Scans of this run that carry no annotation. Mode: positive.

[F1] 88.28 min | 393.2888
149.069 (492)
150.063 (540)
151.112 (372)
166.981 (158)
168.049 (81)
169.137 (128)
227.212 (58)
261.225 (74)
262.132 (72)
279.128 (79)
280.196 (209)
281.209 (999)
295.122 (126)
319.114 (190)
333.376 (161)
334.813 (90)
336.127 (82)
376.426 (957)

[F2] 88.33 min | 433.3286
83.071 (27)
85.094 (522)
99.123 (268)
127.121 (805)
141.083 (856)
148.999 (223)
154.154 (66)
166.885 (24)
275.062 (999)
275.735 (26)
289.171 (994)
293.221 (298)
307.259 (253)
320.919 (94)
322.932 (126)
415.197 (75)
416.307 (63)

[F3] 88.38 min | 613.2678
239.261 (345)
264.321 (30)
283.287 (40)
340.033 (180)
356.179 (68)
357.175 (170)
358.151 (40)
359.106 (56)
367.187 (32)
526.260 (37)
528.179 (37)
554.551 (30)
555.372 (81)
567.839 (43)
578.530 (30)
582.095 (42)
595.444 (286)
596.264 (999)

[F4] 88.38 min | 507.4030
102.058 (469)
120.904 (572)
177.904 (632)
191.107 (999)
282.973 (884)
326.331 (569)
329.650 (579)
345.317 (505)
371.161 (629)
464.245 (532)

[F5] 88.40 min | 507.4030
191.182 (285)
194.971 (186)
253.209 (338)
283.067 (137)
313.318 (149)
395.222 (570)
422.318 (314)
436.332 (129)
447.416 (364)
448.169 (317)
449.407 (331)
450.356 (223)
461.920 (226)
477.296 (129)
480.343 (235)
489.427 (999)
490.281 (684)
498.939 (139)

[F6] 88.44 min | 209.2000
149.029 (999)
167.013 (491)
190.032 (52)
191.058 (811)

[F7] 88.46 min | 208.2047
182.188 (6)
208.205 (999)

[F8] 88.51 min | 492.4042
127.063 (117)
206.970 (141)
223.873 (135)
270.273 (249)
406.775 (158)
407.991 (151)
432.399 (221)
433.707 (264)
434.398 (186)
436.308 (138)
447.508 (415)
449.002 (128)
450.267 (198)
451.391 (292)
474.310 (999)
475.395 (787)
476.319 (130)
484.177 (512)

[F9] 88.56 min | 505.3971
235.265 (126)
369.309 (120)
378.093 (113)
393.062 (107)
408.480 (162)
420.863 (90)
421.688 (95)
444.107 (123)
445.289 (253)
447.179 (69)
448.359 (70)
463.251 (171)
464.430 (77)
476.343 (73)
487.585 (498)
488.435 (544)
496.994 (999)
497.663 (240)

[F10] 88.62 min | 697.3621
305.377 (189)
311.326 (215)
323.383 (999)
340.128 (376)
441.026 (60)
507.520 (36)
550.404 (45)
552.745 (60)
566.704 (89)
580.758 (213)
593.160 (55)
597.586 (36)
611.745 (64)
613.312 (39)
639.629 (54)
678.662 (139)
679.871 (468)
680.506 (928)

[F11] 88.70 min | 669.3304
283.306 (53)
295.264 (580)
340.049 (182)
436.199 (90)
552.799 (103)
650.778 (64)
652.335 (999)

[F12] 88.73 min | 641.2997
255.317 (23)
264.140 (25)
267.222 (370)
283.283 (84)
284.332 (25)
339.989 (166)
440.971 (20)
485.392 (25)
510.691 (24)
524.728 (86)
581.367 (43)
605.485 (26)
621.947 (36)
624.199 (999)

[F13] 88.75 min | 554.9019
253.272 (30)
259.070 (29)
270.823 (30)
313.078 (46)
314.275 (38)
325.336 (28)
354.273 (36)
465.758 (54)
469.429 (133)
470.397 (212)
480.425 (23)
494.508 (71)
496.133 (31)
497.474 (57)
519.415 (34)
536.613 (57)
537.863 (999)
539.134 (38)

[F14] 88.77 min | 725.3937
340.055 (289)
351.366 (999)
364.301 (194)
365.263 (108)
425.285 (60)
542.497 (49)
578.724 (95)
608.790 (695)
626.517 (45)
627.638 (350)
634.681 (54)
641.121 (87)
666.567 (637)
667.896 (59)
706.764 (178)
707.781 (331)
708.531 (414)
717.300 (59)

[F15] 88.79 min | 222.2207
112.140 (56)
119.016 (163)
122.076 (139)
123.144 (94)
139.181 (158)
162.015 (357)
165.044 (103)
166.160 (69)
177.160 (181)
181.026 (810)
182.069 (989)
195.103 (258)
204.244 (240)
205.121 (999)

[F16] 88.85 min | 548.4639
151.168 (163)
270.286 (192)
306.254 (267)
351.265 (153)
397.393 (135)
416.060 (125)
418.072 (222)
447.770 (165)
462.896 (623)
464.032 (141)
468.361 (212)
489.317 (399)
513.180 (135)
521.699 (138)
530.440 (569)
531.292 (999)
532.120 (131)
540.945 (297)

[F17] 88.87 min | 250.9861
109.848 (15)
176.053 (21)
186.918 (14)
223.976 (183)
241.987 (654)
250.987 (999)

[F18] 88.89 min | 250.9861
58.984 (44)
117.140 (39)
140.140 (71)
149.175 (87)
153.152 (53)
162.025 (39)
165.138 (33)
166.119 (45)
168.055 (36)
187.095 (33)
190.104 (41)
191.031 (61)
194.117 (114)
208.107 (65)
209.188 (110)
215.199 (130)
218.232 (58)
233.224 (999)

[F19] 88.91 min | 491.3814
179.141 (136)
211.149 (193)
266.148 (147)
270.161 (118)
348.410 (204)
355.098 (131)
358.055 (154)
366.709 (176)
379.215 (601)
406.159 (225)
431.833 (149)
433.282 (206)
435.359 (383)
447.252 (207)
464.368 (170)
473.566 (999)
474.496 (491)
482.950 (224)

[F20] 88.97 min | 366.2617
151.197 (143)
155.150 (123)
164.090 (100)
221.282 (199)
235.168 (148)
265.311 (97)
279.065 (95)
280.970 (92)
282.277 (96)
287.144 (95)
296.313 (148)
306.244 (203)
307.212 (156)
309.063 (999)
321.654 (172)
340.014 (144)
348.356 (759)
349.428 (930)

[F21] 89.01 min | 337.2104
130.078 (61)
137.123 (62)
161.087 (236)
171.190 (81)
179.165 (218)
182.124 (87)
251.991 (79)
252.957 (179)
255.195 (133)
263.247 (76)
266.254 (97)
277.318 (205)
278.066 (100)
283.274 (62)
294.151 (107)
301.374 (242)
319.365 (999)
320.336 (125)

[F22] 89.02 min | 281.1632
149.023 (687)
150.026 (999)
151.027 (900)
155.913 (129)
250.285 (143)

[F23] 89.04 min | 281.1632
149.073 (101)
150.064 (87)
151.079 (199)
155.171 (23)
205.056 (209)
206.064 (392)
207.084 (999)
221.165 (35)
245.144 (23)
264.269 (72)

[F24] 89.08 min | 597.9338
275.115 (118)
339.053 (134)
410.372 (103)
423.108 (90)
501.423 (107)
513.615 (162)
524.343 (112)
528.688 (125)
536.105 (135)
538.012 (999)
539.625 (131)
554.339 (114)
561.715 (163)
562.785 (102)
563.981 (94)
579.652 (286)
580.514 (740)
581.495 (296)

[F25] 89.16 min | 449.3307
86.080 (191)
100.109 (199)
141.071 (938)
142.140 (784)
148.973 (131)
169.113 (46)
277.190 (47)
287.969 (51)
289.079 (365)
290.253 (855)
291.229 (999)
307.136 (93)
308.227 (161)
309.328 (330)
389.335 (73)
391.070 (71)
431.389 (167)
433.083 (52)

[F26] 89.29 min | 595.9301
535.880 (999)
536.956 (25)
577.542 (21)
578.524 (36)

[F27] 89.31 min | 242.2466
125.160 (21)
143.133 (546)
156.203 (102)
182.020 (515)
183.003 (92)
184.184 (999)
196.185 (395)
197.243 (44)
198.146 (20)
200.099 (196)
200.929 (54)
224.281 (344)
225.149 (335)
226.182 (31)

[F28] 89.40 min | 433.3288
85.088 (483)
127.103 (733)
141.105 (845)
149.013 (201)
155.199 (31)
275.044 (999)
287.787 (46)
289.105 (968)
293.148 (206)
307.152 (232)
321.057 (88)
322.834 (53)
348.990 (28)
372.970 (40)
375.220 (50)
377.208 (34)
415.449 (57)
416.343 (28)

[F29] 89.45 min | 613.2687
221.252 (53)
239.191 (360)
255.200 (33)
284.290 (35)
340.152 (209)
356.093 (36)
357.123 (114)
358.309 (123)
387.056 (36)
513.333 (45)
528.220 (75)
529.231 (58)
553.401 (115)
555.420 (54)
594.051 (47)
595.191 (227)
596.270 (999)
604.392 (39)

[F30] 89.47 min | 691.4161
301.219 (191)
413.268 (999)
606.463 (23)
633.623 (22)
673.620 (30)
674.802 (41)

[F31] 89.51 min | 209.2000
139.173 (89)
149.026 (999)
167.038 (483)
190.150 (58)
191.061 (714)

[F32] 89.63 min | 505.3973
147.191 (166)
181.121 (357)
283.184 (244)
331.150 (222)
333.768 (304)
363.300 (226)
371.252 (232)
419.250 (252)
420.777 (297)
422.926 (286)
423.959 (162)
461.282 (157)
463.404 (301)
488.561 (999)
489.255 (230)
496.923 (849)
497.553 (666)
499.573 (329)

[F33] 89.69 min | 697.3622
153.034 (47)
307.029 (37)
311.374 (99)
323.368 (995)
340.122 (431)
514.472 (29)
515.173 (32)
552.831 (58)
580.772 (121)
612.087 (64)
613.187 (98)
638.389 (81)
639.670 (91)
658.622 (62)
669.720 (56)
677.709 (30)
679.192 (200)
680.380 (999)

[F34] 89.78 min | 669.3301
267.138 (22)
277.282 (28)
283.347 (44)
295.328 (539)
340.085 (245)
342.796 (21)
436.060 (38)
552.713 (51)
584.146 (23)
611.510 (45)
649.201 (31)
650.937 (71)
652.332 (999)

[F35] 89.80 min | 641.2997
249.286 (58)
267.317 (590)
284.241 (27)
340.026 (240)
423.211 (36)
450.501 (28)
469.255 (21)
505.020 (21)
511.171 (26)
536.686 (25)
557.103 (23)
561.790 (23)
580.739 (44)
605.225 (20)
606.624 (68)
614.461 (24)
623.735 (362)
624.390 (999)

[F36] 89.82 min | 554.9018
251.212 (24)
254.135 (29)
270.157 (33)
288.250 (25)
309.373 (40)
315.267 (32)
325.256 (24)
354.395 (39)
360.007 (21)
411.206 (46)
423.345 (23)
442.281 (21)
470.405 (320)
494.304 (51)
495.506 (52)
497.323 (49)
536.474 (257)
537.778 (999)

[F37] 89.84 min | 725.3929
312.094 (68)
340.116 (364)
351.391 (999)
361.275 (147)
365.400 (150)
451.392 (63)
580.786 (143)
608.775 (824)
627.605 (486)
639.367 (92)
640.390 (99)
666.534 (597)
667.697 (123)
706.903 (232)
707.600 (510)
708.457 (757)
716.956 (167)
717.572 (67)

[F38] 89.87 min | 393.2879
149.087 (663)
150.049 (497)
151.151 (234)
155.130 (68)
168.891 (140)
249.301 (72)
262.233 (92)
263.144 (51)
280.284 (582)
281.205 (719)
309.241 (153)
333.369 (97)
347.344 (58)
351.377 (82)
358.281 (55)
375.404 (496)
376.382 (999)
377.296 (57)

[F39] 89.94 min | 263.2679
132.138 (999)
240.301 (20)
245.226 (37)

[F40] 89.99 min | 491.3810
123.117 (129)
167.936 (101)
270.340 (222)
295.013 (96)
323.348 (120)
357.206 (115)
379.170 (129)
403.450 (158)
405.219 (167)
406.823 (275)
427.442 (114)
431.427 (440)
433.328 (126)
434.378 (119)
435.466 (653)
473.420 (999)
474.159 (330)
483.223 (483)

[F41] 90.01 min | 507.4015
247.139 (127)
261.314 (124)
271.138 (101)
283.103 (94)
285.303 (178)
291.303 (96)
311.091 (93)
343.104 (73)
347.422 (109)
349.384 (115)
395.271 (335)
413.719 (70)
445.695 (166)
447.415 (195)
448.313 (350)
479.692 (133)
489.340 (999)
490.235 (189)

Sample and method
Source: Homo sapiens
Acquired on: LTQ Orbitrap Velos
Study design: Primary human microvascular endothelial cells were infected with icMERS-CoV or mock-treated, and lipids were profiled over a 0 to 48 h time course. The design compares infected cells with time-matched mock controls to capture the host lipidome response.
Extract: MPLEx chloroform phase (lipids)
Method: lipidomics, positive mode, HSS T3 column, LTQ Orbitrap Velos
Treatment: icMERS-CoV infection
Material: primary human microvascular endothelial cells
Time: 12 h
Title: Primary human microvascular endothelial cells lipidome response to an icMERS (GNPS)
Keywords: omics, lipidomics, MERS-CoV
